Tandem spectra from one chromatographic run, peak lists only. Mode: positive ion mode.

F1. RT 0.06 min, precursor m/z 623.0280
```text
* {329.9567, 4}
* {331.9525, 8}
* {351.9560, 5}
* {393.9720, 15}
* {413.9740, 8}
* {415.9713, 11}
* {455.9865, 15}
* {475.9900, 12}
* {477.9866, 32}
* {540.0048, 87}
* {541.0095, 9}
* {558.0156, 26}
* {623.0316, 100}
```

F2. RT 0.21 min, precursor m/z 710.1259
```text
* {72.0792, 60}
* {73.0824, 4}
* {89.1057, 100}
* {90.1075, 5}
* {602.0249, 9}
* {688.0122, 4}
* {690.0060, 6}
* {691.0028, 3}
* {708.0139, 14}
```

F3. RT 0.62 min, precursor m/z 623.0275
```text
* {331.9500, 4}
* {351.9612, 4}
* {393.9688, 14}
* {413.9730, 8}
* {415.9723, 11}
* {455.9856, 18}
* {457.9835, 5}
* {475.9895, 13}
* {477.9894, 26}
* {478.9860, 4}
* {540.0063, 88}
* {541.0082, 9}
* {558.0179, 25}
* {623.0320, 100}
```

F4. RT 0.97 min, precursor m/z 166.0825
```text
* {77.0370, 20}
* {79.0516, 5}
* {84.9574, 14}
* {91.0531, 22}
* {93.0680, 15}
* {95.0473, 12}
* {102.0447, 6}
* {103.0519, 100}
* {104.0564, 7}
* {105.0430, 30}
* {120.0788, 41}
```

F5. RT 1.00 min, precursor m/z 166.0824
```text
* {77.0375, 32}
* {79.0531, 6}
* {84.9573, 9}
* {91.0520, 22}
* {93.0682, 5}
* {95.0462, 13}
* {103.0521, 100}
* {104.0554, 8}
* {105.0431, 20}
* {106.0460, 3}
* {119.0726, 4}
* {120.0795, 30}
```

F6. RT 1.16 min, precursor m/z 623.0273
```text
* {331.9529, 5}
* {351.9565, 6}
* {393.9673, 9}
* {413.9746, 9}
* {415.9701, 10}
* {455.9860, 14}
* {457.9795, 6}
* {475.9911, 17}
* {477.9887, 29}
* {540.0060, 76}
* {541.0095, 8}
* {558.0159, 21}
* {559.0203, 6}
* {623.0314, 100}
```

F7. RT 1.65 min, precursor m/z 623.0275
```text
* {331.9484, 8}
* {351.9602, 7}
* {373.9635, 5}
* {393.9685, 12}
* {413.9754, 10}
* {415.9680, 9}
* {455.9862, 14}
* {457.9824, 5}
* {475.9940, 14}
* {477.9905, 33}
* {540.0045, 86}
* {541.0075, 7}
* {558.0164, 23}
* {623.0305, 100}
```

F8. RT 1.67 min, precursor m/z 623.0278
```text
* {269.9349, 4}
* {331.9498, 5}
* {351.9588, 6}
* {393.9672, 10}
* {395.9684, 4}
* {413.9753, 10}
* {415.9683, 10}
* {455.9826, 13}
* {475.9925, 16}
* {477.9882, 29}
* {540.0057, 77}
* {541.0079, 8}
* {558.0171, 23}
* {623.0323, 100}
```

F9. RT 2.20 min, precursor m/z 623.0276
```text
* {292.9174, 4}
* {331.9492, 9}
* {351.9569, 7}
* {393.9701, 13}
* {395.9701, 4}
* {413.9778, 9}
* {415.9714, 9}
* {455.9853, 14}
* {475.9932, 17}
* {477.9886, 30}
* {540.0035, 81}
* {541.0066, 10}
* {558.0178, 24}
* {623.0313, 100}
```

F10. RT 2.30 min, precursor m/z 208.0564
```text
* {79.0539, 2}
* {89.0364, 11}
* {106.0612, 3}
* {107.0473, 5}
* {116.0472, 21}
* {117.0530, 3}
* {120.0405, 5}
* {133.0504, 4}
* {134.0596, 6}
* {144.0424, 100}
* {145.0465, 8}
* {148.0362, 18}
* {162.0523, 46}
* {163.0554, 4}
```

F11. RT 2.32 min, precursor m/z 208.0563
```text
* {89.0370, 11}
* {90.0389, 3}
* {106.0643, 3}
* {107.0478, 3}
* {116.0467, 27}
* {117.0538, 4}
* {120.0428, 8}
* {134.0576, 16}
* {144.0418, 100}
* {145.0446, 9}
* {148.0364, 23}
* {149.0398, 3}
* {162.0523, 53}
* {163.0557, 5}
```

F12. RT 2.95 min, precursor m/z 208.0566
```text
* {84.9569, 6}
* {89.0364, 36}
* {90.0406, 6}
* {92.0479, 17}
* {106.0617, 7}
* {116.0476, 95}
* {134.0566, 40}
* {144.0424, 59}
* {145.0437, 5}
* {148.0372, 20}
* {158.9655, 8}
* {162.0527, 100}
* {163.0541, 12}
* {194.9951, 5}
```

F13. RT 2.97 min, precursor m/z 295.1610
```text
* {72.0805, 4}
* {84.0807, 6}
* {84.9568, 7}
* {91.0524, 54}
* {92.0539, 6}
* {117.0546, 7}
* {118.0634, 13}
* {119.0476, 38}
* {120.0508, 5}
* {121.0658, 5}
* {136.0731, 100}
* {137.0811, 9}
* {158.9247, 6}
```

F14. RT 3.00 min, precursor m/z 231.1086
```text
* {91.0511, 4}
* {118.0626, 10}
* {129.0677, 5}
* {130.0630, 29}
* {143.0702, 100}
* {144.0755, 15}
* {146.0567, 9}
* {154.0620, 15}
* {156.0786, 26}
* {157.0846, 9}
* {158.0936, 71}
* {159.0969, 5}
* {167.0695, 12}
* {168.0781, 34}
```

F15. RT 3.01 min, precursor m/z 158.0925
```text
* {89.0368, 10}
* {90.0432, 15}
* {91.0526, 7}
* {95.0484, 6}
* {115.0513, 92}
* {116.0577, 27}
* {117.0549, 34}
* {128.0477, 18}
* {130.0618, 12}
* {142.0618, 46}
* {143.0698, 100}
* {144.0721, 6}
* {156.0818, 15}
* {158.0927, 7}
```

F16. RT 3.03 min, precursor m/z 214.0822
```text
* {84.9571, 22}
* {90.9000, 7}
* {115.0515, 10}
* {116.0487, 5}
* {130.0627, 5}
* {130.9298, 5}
* {143.0691, 6}
* {146.0569, 6}
* {154.0620, 26}
* {155.0681, 8}
* {166.0598, 8}
* {167.0707, 49}
* {168.0776, 100}
* {169.0812, 17}
```

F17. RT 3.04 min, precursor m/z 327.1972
```text
* {135.0521, 41}
* {149.0672, 62}
* {150.0753, 67}
* {161.0682, 72}
* {164.0916, 50}
* {165.0626, 59}
* {187.0851, 63}
* {189.0993, 55}
* {195.0741, 41}
* {205.0954, 37}
* {207.0733, 80}
* {211.0678, 76}
* {233.0886, 100}
* {279.0954, 57}
```

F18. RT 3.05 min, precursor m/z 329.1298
```text
* {149.0680, 75}
* {150.0756, 48}
* {151.0825, 41}
* {161.0686, 91}
* {165.0632, 70}
* {176.0909, 54}
* {181.0578, 41}
* {187.0834, 67}
* {189.0993, 46}
* {195.0739, 48}
* {207.0739, 66}
* {211.0682, 72}
* {233.0894, 100}
* {279.0943, 57}
```

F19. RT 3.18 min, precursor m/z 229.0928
```text
* {115.0509, 15}
* {118.0629, 14}
* {128.0465, 6}
* {130.0627, 20}
* {142.0618, 6}
* {143.0702, 100}
* {146.0555, 5}
* {154.0628, 8}
* {156.0791, 20}
* {157.0870, 12}
* {158.0936, 68}
* {167.0707, 8}
* {168.0779, 31}
* {183.0886, 11}
```

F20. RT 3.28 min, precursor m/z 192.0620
```text
* {85.0360, 5}
* {91.0530, 22}
* {103.0568, 5}
* {104.0476, 19}
* {105.0447, 7}
* {107.0459, 6}
* {117.0542, 13}
* {118.0632, 10}
* {128.0476, 100}
* {129.0476, 10}
* {132.0440, 11}
* {135.0447, 6}
* {146.0574, 43}
* {147.0611, 4}
```

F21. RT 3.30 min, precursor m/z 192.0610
```text
* {75.0218, 9}
* {77.0361, 5}
* {84.9596, 5}
* {91.0523, 29}
* {104.0465, 17}
* {107.0449, 10}
* {117.0568, 9}
* {118.0630, 15}
* {128.0469, 100}
* {129.0440, 20}
* {130.0613, 5}
* {132.0406, 24}
* {146.0569, 29}
* {147.0596, 6}
```

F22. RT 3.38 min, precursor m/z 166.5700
```text
* {84.9575, 61}
* {109.0439, 19}
* {116.0465, 22}
* {128.0471, 21}
* {132.0246, 9}
* {134.0390, 13}
* {135.0456, 27}
* {136.0529, 100}
* {148.0518, 50}
* {154.0639, 15}
* {155.0576, 39}
* {161.0244, 12}
* {161.0482, 8}
* {163.0645, 67}
```

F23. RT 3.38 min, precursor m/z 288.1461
```text
* {163.0635, 7}
* {174.0557, 10}
* {189.0411, 18}
* {191.0583, 11}
* {202.0636, 9}
* {203.0595, 28}
* {204.0664, 32}
* {205.0723, 29}
* {206.0793, 10}
* {217.0784, 15}
* {231.0907, 40}
* {245.1065, 100}
* {268.1431, 12}
* {288.1479, 51}
```

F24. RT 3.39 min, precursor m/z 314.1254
```text
* {84.9566, 4}
* {86.0956, 10}
* {111.0425, 4}
* {151.0611, 3}
* {156.8856, 3}
* {214.9070, 4}
* {217.0348, 5}
* {231.0527, 100}
* {232.0591, 11}
* {273.0301, 3}
* {314.1216, 7}
```

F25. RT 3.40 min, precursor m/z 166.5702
```text
* {84.9584, 100}
* {116.0476, 20}
* {128.0471, 27}
* {132.0226, 11}
* {134.0387, 10}
* {134.0586, 8}
* {135.0459, 34}
* {136.0529, 72}
* {148.0518, 43}
* {154.0648, 10}
* {155.0582, 27}
* {161.0264, 14}
* {161.0488, 11}
* {163.0638, 37}
```

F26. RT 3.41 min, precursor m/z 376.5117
```text
* {131.0004, 9}
* {205.0702, 8}
* {231.0882, 9}
* {245.1049, 13}
* {246.1073, 21}
* {268.1578, 8}
* {269.1626, 14}
* {288.1494, 26}
* {289.1523, 100}
* {332.1393, 24}
* {332.1753, 21}
* {333.1400, 73}
* {334.1422, 12}
* {374.2055, 9}
```

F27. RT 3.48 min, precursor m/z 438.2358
```text
* {72.0804, 10}
* {86.0950, 6}
* {107.0473, 24}
* {112.1104, 4}
* {149.0580, 10}
* {205.1322, 13}
* {206.1149, 100}
* {220.1292, 10}
* {223.1463, 4}
* {277.1879, 21}
* {278.1982, 5}
* {294.2131, 5}
* {374.3648, 4}
```

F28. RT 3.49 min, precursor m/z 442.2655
```text
* {72.0794, 10}
* {107.0466, 25}
* {112.1080, 3}
* {129.0993, 3}
* {149.0574, 11}
* {205.1302, 20}
* {206.1149, 100}
* {207.1178, 17}
* {220.1310, 11}
* {276.2049, 11}
* {277.1895, 9}
* {294.2188, 4}
* {425.2342, 3}
* {442.2680, 14}
```

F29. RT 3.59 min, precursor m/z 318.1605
```text
* {159.0884, 23}
* {180.0957, 9}
* {217.0380, 37}
* {257.0706, 33}
* {267.0529, 9}
* {302.0923, 100}
* {315.6562, 13}
```

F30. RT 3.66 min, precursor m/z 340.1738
```text
* {120.0778, 10}
* {251.0758, 10}
* {253.1058, 10}
* {275.9454, 9}
* {337.1689, 10}
* {340.1768, 100}
```

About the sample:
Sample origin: Homo sapiens
Mass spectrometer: maXis
Preparation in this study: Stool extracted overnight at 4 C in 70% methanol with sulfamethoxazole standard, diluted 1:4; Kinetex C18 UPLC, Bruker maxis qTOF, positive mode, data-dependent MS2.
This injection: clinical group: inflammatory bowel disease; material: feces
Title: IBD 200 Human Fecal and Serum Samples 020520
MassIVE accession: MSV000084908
